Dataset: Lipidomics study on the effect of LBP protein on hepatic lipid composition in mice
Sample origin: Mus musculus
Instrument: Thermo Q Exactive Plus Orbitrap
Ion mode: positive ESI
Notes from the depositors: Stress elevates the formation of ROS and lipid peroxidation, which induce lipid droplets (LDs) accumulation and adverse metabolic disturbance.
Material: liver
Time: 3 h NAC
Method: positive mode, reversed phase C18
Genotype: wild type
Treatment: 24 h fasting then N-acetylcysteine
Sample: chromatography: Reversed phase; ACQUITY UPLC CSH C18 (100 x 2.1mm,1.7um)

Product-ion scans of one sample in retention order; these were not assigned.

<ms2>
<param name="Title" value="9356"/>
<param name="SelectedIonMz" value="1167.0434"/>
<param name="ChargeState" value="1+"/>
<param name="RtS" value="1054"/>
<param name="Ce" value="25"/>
<mass_to_charge>81.0703 83.0858 85.1015 88.1125 95.0858 97.1014 102.1279 111.1169 257.2459 1167.0261</mass_to_charge>
<int>11 13 10 24 14 16 999 10 23 19</int>
</ms2>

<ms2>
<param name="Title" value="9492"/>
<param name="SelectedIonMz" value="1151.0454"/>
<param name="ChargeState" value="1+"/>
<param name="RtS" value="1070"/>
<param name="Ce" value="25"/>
<mass_to_charge>102.1280 103.1313 184.0731</mass_to_charge>
<int>999 12 12</int>
</ms2>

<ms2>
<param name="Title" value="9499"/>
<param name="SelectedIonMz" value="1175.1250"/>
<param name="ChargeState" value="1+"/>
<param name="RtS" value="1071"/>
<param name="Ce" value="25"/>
<mass_to_charge>81.0702 88.1126 95.0859 102.1279 109.1012 121.1011 184.0730 264.2681</mass_to_charge>
<int>21 20 22 999 18 14 11 11</int>
</ms2>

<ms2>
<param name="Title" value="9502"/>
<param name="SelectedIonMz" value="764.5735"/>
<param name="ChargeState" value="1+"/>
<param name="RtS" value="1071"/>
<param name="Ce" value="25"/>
<mass_to_charge>79.0547 81.0703 83.0860 85.1016 91.0545 93.0700 95.0859 97.1013 102.1280 109.1012 119.0857 123.1172 131.0857 239.2370 313.2714 623.5026</mass_to_charge>
<int>12 19 16 16 17 16 26 14 999 20 13 13 12 15 17 353</int>
</ms2>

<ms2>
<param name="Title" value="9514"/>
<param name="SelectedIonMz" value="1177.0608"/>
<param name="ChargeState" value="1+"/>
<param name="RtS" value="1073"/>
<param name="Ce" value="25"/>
<mass_to_charge>102.1280</mass_to_charge>
<int>999</int>
</ms2>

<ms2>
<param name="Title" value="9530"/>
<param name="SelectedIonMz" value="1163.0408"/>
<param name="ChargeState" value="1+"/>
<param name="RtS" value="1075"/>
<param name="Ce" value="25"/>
<mass_to_charge>88.1124 95.0859 102.1279 113.1075 606.5536 860.7755 861.7759</mass_to_charge>
<int>999 12 43 18 13 10 14</int>
</ms2>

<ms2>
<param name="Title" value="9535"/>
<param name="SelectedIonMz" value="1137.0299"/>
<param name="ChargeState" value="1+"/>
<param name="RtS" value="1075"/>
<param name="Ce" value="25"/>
<mass_to_charge>88.1124</mass_to_charge>
<int>999</int>
</ms2>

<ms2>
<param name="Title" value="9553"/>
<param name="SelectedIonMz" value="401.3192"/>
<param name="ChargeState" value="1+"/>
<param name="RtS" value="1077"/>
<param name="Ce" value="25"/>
<mass_to_charge>81.0702 95.0859 109.1009 119.0853 121.1011 123.1170 137.1319 145.1006 147.1159 171.1167 183.1174 185.1319 197.1318 199.1474 211.1478 223.1474 235.1469 251.1779 263.1782 265.1942 277.1945 301.2160 305.2256 307.2412 319.2407 331.2409 345.2564 401.3188</mass_to_charge>
<int>54 74 41 32 37 42 36 44 29 42 42 41 28 29 38 35 28 37 58 35 75 42 61 57 63 70 48 999</int>
</ms2>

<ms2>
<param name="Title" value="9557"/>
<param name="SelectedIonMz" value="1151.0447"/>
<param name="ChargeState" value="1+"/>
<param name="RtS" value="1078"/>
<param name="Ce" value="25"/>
<mass_to_charge>88.1124 102.1280</mass_to_charge>
<int>12 999</int>
</ms2>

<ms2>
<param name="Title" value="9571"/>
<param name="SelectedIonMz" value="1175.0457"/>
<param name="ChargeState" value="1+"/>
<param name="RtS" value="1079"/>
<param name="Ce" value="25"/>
<mass_to_charge>102.1280</mass_to_charge>
<int>999</int>
</ms2>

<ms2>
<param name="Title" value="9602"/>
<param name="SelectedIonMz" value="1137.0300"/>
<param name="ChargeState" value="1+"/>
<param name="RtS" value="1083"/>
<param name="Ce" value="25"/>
<mass_to_charge>88.1125 102.1280</mass_to_charge>
<int>999 101</int>
</ms2>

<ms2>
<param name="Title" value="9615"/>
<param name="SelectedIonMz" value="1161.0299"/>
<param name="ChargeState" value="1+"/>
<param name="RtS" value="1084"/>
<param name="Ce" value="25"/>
<mass_to_charge>88.1124</mass_to_charge>
<int>999</int>
</ms2>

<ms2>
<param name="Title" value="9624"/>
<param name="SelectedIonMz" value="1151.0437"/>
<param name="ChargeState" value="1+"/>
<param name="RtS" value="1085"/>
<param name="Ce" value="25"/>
<mass_to_charge>102.1279 103.1313</mass_to_charge>
<int>999 23</int>
</ms2>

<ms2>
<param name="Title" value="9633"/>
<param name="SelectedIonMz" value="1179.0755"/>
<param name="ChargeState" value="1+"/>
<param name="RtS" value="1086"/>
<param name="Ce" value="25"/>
<mass_to_charge>102.1279 103.1312</mass_to_charge>
<int>999 24</int>
</ms2>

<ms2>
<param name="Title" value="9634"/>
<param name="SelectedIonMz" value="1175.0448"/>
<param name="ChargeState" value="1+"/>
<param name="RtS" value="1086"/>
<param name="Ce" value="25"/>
<mass_to_charge>102.1279</mass_to_charge>
<int>999</int>
</ms2>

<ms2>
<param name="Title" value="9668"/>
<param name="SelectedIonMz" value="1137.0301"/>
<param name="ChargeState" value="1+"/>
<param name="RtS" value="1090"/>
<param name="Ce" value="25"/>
<mass_to_charge>88.1124 102.1280</mass_to_charge>
<int>999 175</int>
</ms2>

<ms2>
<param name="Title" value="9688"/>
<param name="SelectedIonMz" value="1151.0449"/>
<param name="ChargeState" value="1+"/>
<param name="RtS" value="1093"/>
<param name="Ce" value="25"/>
<mass_to_charge>88.1125 102.1279</mass_to_charge>
<int>23 999</int>
</ms2>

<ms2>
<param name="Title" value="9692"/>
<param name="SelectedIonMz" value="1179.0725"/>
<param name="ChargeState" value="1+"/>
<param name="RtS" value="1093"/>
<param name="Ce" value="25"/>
<mass_to_charge>102.1279 103.1312</mass_to_charge>
<int>999 79</int>
</ms2>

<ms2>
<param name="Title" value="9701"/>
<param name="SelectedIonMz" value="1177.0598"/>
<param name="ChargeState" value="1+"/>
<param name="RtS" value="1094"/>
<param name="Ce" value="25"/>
<mass_to_charge>102.1280</mass_to_charge>
<int>999</int>
</ms2>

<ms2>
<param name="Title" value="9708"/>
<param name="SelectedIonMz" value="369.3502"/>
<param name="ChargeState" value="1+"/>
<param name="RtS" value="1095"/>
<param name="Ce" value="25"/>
<mass_to_charge>81.0704 83.0859 95.0859 97.1014 109.1014 111.1173 116.0296 123.1170 135.1169 137.1325 147.1169 149.1320 161.1325 175.1476 189.1648 205.1924 206.8796 215.1785 218.1115 243.2107 257.2244 259.2417 369.3497</mass_to_charge>
<int>176 73 229 84 250 76 66 111 182 85 217 147 287 175 94 70 82 82 65 120 82 129 999</int>
</ms2>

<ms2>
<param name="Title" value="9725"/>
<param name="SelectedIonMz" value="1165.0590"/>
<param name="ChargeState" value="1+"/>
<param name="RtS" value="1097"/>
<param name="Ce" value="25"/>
<mass_to_charge>88.1124 102.1280 115.1230 116.1434</mass_to_charge>
<int>999 232 10 101</int>
</ms2>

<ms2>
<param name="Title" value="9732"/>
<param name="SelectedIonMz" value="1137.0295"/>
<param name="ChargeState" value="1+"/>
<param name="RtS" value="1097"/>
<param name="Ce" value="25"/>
<mass_to_charge>88.1125</mass_to_charge>
<int>999</int>
</ms2>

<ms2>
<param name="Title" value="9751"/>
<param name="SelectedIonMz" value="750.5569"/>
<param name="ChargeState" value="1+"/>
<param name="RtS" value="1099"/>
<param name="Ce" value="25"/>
<mass_to_charge>88.1125 102.1277 301.2178</mass_to_charge>
<int>999 28 41</int>
</ms2>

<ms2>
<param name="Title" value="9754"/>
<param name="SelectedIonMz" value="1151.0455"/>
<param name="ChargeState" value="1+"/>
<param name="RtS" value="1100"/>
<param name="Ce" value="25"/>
<mass_to_charge>88.1124 102.1279</mass_to_charge>
<int>73 999</int>
</ms2>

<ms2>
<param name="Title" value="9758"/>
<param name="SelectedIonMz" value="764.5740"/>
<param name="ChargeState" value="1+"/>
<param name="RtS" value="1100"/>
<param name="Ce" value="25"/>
<mass_to_charge>79.0546 81.0703 83.0860 85.1016 91.0546 93.0702 95.0859 102.1279 109.1010 119.0856 131.0855 239.2359 313.2735 623.5025</mass_to_charge>
<int>11 20 12 13 19 14 29 999 17 11 11 13 11 319</int>
</ms2>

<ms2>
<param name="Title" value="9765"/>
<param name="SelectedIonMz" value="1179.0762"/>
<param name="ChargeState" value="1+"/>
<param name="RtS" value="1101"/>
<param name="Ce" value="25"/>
<mass_to_charge>88.1125 102.1279 103.1314 877.7968</mass_to_charge>
<int>27 999 14 14</int>
</ms2>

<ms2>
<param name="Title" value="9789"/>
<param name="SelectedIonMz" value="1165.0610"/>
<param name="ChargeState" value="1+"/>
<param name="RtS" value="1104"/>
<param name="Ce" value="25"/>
<mass_to_charge>88.1124 102.1279</mass_to_charge>
<int>999 29</int>
</ms2>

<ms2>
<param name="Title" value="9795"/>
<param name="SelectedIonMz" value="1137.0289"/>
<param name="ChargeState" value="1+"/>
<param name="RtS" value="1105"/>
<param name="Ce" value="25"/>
<mass_to_charge>88.1124</mass_to_charge>
<int>999</int>
</ms2>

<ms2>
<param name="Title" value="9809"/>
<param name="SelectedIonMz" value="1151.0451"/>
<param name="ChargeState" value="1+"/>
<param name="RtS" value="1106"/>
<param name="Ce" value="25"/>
<mass_to_charge>88.1125 102.1279</mass_to_charge>
<int>21 999</int>
</ms2>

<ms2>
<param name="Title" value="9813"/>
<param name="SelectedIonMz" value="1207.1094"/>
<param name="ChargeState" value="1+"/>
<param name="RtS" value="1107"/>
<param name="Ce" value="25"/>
<mass_to_charge>95.0859 102.1279 103.1314 184.0730 301.2084 601.5152</mass_to_charge>
<int>11 999 12 51 13 14</int>
</ms2>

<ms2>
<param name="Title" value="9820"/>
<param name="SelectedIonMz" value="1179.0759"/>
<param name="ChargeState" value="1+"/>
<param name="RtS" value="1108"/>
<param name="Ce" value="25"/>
<mass_to_charge>88.1125 102.1279 599.5026 881.8319</mass_to_charge>
<int>28 999 24 34</int>
</ms2>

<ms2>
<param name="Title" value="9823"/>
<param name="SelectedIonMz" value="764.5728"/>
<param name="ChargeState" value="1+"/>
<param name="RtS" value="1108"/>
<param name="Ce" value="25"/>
<mass_to_charge>79.0545 81.0703 83.0859 85.1015 91.0547 93.0701 95.0857 97.1014 102.1279 105.0702 109.1015 117.0701 119.0856 123.1171 131.0854 184.0732 239.2363 313.2733 623.5026</mass_to_charge>
<int>10 18 12 11 15 10 25 11 999 11 16 11 11 11 13 11 15 19 337</int>
</ms2>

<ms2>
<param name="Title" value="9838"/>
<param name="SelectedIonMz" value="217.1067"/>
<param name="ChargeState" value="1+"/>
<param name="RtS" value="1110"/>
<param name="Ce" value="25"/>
<mass_to_charge>83.0495 83.0857 85.0650 87.0443 89.0234 89.0598 95.0860 101.0598 107.0855 111.0441 119.0855 121.1008 127.0751 129.0544 133.1004 135.1168 143.0696 143.0831 147.0641 147.1161 155.0699 159.1156 161.1320 173.0805 175.1470 199.0960 199.1477 217.1060</mass_to_charge>
<int>70 26 38 18 21 92 21 101 18 491 27 39 23 165 44 19 47 17 26 35 985 21 41 991 20 120 24 999</int>
</ms2>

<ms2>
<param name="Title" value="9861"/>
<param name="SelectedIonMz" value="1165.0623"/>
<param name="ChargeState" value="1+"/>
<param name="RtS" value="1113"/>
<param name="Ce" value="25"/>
<mass_to_charge>88.1125 102.1279 116.1437 301.2122</mass_to_charge>
<int>999 97 11 21</int>
</ms2>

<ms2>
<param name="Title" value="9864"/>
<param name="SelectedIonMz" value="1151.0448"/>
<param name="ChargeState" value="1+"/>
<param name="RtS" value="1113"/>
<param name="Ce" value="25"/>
<mass_to_charge>88.1123 95.0856 102.1280 121.1016 177.1638</mass_to_charge>
<int>13 10 999 10 22</int>
</ms2>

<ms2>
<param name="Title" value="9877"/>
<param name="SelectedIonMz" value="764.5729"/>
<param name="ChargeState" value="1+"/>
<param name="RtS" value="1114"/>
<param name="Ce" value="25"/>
<mass_to_charge>79.0546 81.0703 83.0860 85.1016 91.0546 95.0858 102.1280 109.1015 119.0857 131.0852 239.2366 301.2260 313.2728 623.5029</mass_to_charge>
<int>12 21 11 12 12 24 999 13 11 10 13 10 14 279</int>
</ms2>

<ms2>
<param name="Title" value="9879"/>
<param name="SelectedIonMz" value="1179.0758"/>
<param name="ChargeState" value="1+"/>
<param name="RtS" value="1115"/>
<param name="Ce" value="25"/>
<mass_to_charge>88.1125 95.0858 102.1280 121.1013 177.1635 301.2289 444.3763 881.8351</mass_to_charge>
<int>14 14 999 10 27 15 13 15</int>
</ms2>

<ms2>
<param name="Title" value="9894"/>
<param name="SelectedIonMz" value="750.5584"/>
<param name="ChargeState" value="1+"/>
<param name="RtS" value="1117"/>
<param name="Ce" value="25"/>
<mass_to_charge>88.1125 102.1280 301.2126</mass_to_charge>
<int>999 37 19</int>
</ms2>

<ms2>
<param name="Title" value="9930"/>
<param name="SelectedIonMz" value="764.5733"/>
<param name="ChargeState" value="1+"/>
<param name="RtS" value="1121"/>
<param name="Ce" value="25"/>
<mass_to_charge>81.0703 83.0857 91.0547 95.0858 97.1014 102.1279 109.1013 131.0856 239.2365 313.2729 623.5029</mass_to_charge>
<int>16 12 15 23 10 999 12 12 14 11 291</int>
</ms2>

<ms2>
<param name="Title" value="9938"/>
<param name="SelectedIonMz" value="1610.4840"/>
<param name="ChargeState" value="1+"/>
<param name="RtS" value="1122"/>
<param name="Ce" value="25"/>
<mass_to_charge>79.0546 81.0703 83.0860 88.1122 91.0545 93.0702 95.0858 97.1015 105.0701 107.0858 109.1013 119.0854 121.1013 123.1171 133.1012 135.1167 137.1320 147.1171 149.1321 159.1168 161.1324 163.1483 173.1319 175.1475 177.1630 189.1630 191.1798 203.1788</mass_to_charge>
<int>153 953 186 205 153 375 999 139 229 528 892 350 764 483 238 614 212 345 578 147 334 336 164 238 177 260 141 196</int>
</ms2>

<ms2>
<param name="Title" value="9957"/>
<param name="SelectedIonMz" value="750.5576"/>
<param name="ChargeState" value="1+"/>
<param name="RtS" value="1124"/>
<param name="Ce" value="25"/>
<mass_to_charge>88.1125 102.1277 184.0719 301.2272</mass_to_charge>
<int>999 27 12 22</int>
</ms2>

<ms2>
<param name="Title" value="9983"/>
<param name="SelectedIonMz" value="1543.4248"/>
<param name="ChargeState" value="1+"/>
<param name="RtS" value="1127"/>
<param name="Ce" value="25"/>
<mass_to_charge>79.0546 81.0703 83.0860 93.0703 95.0858 97.1014 105.0702 107.0856 109.1012 119.0854 121.1012 123.1170 133.1010 135.1168 137.1325 145.1012 147.1169 149.1320 159.1167 161.1323 163.1474 173.1324 175.1480 177.1638 189.1636 203.1789 215.1794 217.1944</mass_to_charge>
<int>229 999 137 327 920 117 147 488 714 276 606 495 235 519 179 148 233 496 155 272 319 137 149 154 155 180 112 126</int>
</ms2>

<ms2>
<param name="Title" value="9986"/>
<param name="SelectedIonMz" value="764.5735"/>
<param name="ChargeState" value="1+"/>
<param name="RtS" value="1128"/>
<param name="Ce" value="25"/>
<mass_to_charge>81.0704 83.0859 91.0545 95.0859 102.1279 109.1008 239.2362 313.2733 623.5027</mass_to_charge>
<int>19 12 11 25 999 16 15 13 303</int>
</ms2>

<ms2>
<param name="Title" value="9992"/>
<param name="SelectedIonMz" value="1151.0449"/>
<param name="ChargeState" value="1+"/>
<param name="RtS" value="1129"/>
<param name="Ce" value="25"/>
<mass_to_charge>102.1279 110.9372 301.2190</mass_to_charge>
<int>999 13 51</int>
</ms2>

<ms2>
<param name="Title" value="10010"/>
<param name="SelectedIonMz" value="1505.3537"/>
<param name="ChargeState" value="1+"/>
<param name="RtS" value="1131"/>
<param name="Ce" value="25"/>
<mass_to_charge>79.0547 81.0703 83.0860 91.0546 93.0702 95.0858 105.0700 107.0857 109.1013 119.0856 121.1012 123.1168 133.1014 135.1165 137.1325 145.1013 147.1166 149.1322 159.1167 161.1322 163.1479 173.1324 175.1472 177.1635 189.1634 191.1785 203.1790 217.1947</mass_to_charge>
<int>172 999 127 94 299 757 140 359 642 236 535 403 168 363 174 100 217 489 126 215 232 103 150 154 140 99 132 90</int>
</ms2>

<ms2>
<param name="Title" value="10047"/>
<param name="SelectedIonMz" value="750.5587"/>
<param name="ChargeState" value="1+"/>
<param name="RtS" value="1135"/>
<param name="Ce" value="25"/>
<mass_to_charge>88.1125 102.1277 228.0582 477.3544</mass_to_charge>
<int>999 27 22 11</int>
</ms2>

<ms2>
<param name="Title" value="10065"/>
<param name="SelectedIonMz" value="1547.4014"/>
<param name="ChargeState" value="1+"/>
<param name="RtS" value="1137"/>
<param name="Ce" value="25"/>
<mass_to_charge>79.0546 81.0703 83.0859 91.0546 93.0703 95.0858 97.1013 105.0699 107.0856 109.1013 119.0854 121.1011 123.1167 133.1009 135.1166 137.1322 145.1011 147.1165 149.1322 159.1167 161.1322 163.1479 173.1328 175.1475 177.1634 189.1634 191.1793 203.1794</mass_to_charge>
<int>174 999 109 104 268 694 111 165 358 601 221 498 354 183 303 137 73 201 419 136 217 242 81 136 150 151 109 118</int>
</ms2>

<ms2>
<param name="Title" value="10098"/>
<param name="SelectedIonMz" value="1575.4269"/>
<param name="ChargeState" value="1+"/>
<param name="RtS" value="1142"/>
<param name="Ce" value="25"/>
<mass_to_charge>79.0547 81.0703 82.0736 83.0860 91.0544 93.0702 95.0858 97.1015 105.0700 107.0856 109.1013 119.0856 121.1012 123.1168 133.1009 135.1166 137.1322 145.1006 147.1165 149.1322 159.1166 161.1321 163.1478 175.1482 177.1638 189.1636 203.1791 217.1942</mass_to_charge>
<int>174 999 85 129 117 284 723 87 160 380 611 195 467 356 159 354 136 91 203 430 99 181 265 139 130 149 112 107</int>
</ms2>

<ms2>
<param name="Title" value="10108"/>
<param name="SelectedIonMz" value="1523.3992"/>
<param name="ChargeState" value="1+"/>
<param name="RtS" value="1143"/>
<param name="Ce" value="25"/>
<mass_to_charge>79.0547 81.0703 83.0859 91.0543 93.0702 95.0858 97.1013 105.0699 107.0856 109.1012 119.0855 121.1011 123.1167 133.1010 135.1165 137.1322 145.1012 147.1165 149.1321 159.1163 161.1321 163.1477 175.1477 177.1632 189.1633 191.1791 203.1792 217.1949</mass_to_charge>
<int>175 999 98 75 281 742 95 170 361 554 229 505 292 145 291 155 69 188 416 101 195 236 130 120 163 107 114 96</int>
</ms2>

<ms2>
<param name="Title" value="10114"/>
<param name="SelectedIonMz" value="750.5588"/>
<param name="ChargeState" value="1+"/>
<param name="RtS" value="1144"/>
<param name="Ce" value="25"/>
<mass_to_charge>88.1124 95.0860 102.1279 301.2290</mass_to_charge>
<int>999 11 31 23</int>
</ms2>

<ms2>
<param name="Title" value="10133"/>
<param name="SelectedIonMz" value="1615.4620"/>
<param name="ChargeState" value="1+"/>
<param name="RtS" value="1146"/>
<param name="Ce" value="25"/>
<mass_to_charge>79.0547 81.0704 83.0860 91.0545 93.0702 95.0859 97.1015 105.0700 107.0857 109.1013 119.0855 121.1012 123.1168 133.1010 135.1166 137.1323 145.1004 147.1167 149.1323 159.1168 161.1320 163.1477 173.1320 175.1478 177.1637 189.1638 203.1791 217.1940</mass_to_charge>
<int>197 999 124 116 331 792 89 204 428 650 277 500 360 194 403 185 82 228 463 108 217 245 97 148 139 161 125 90</int>
</ms2>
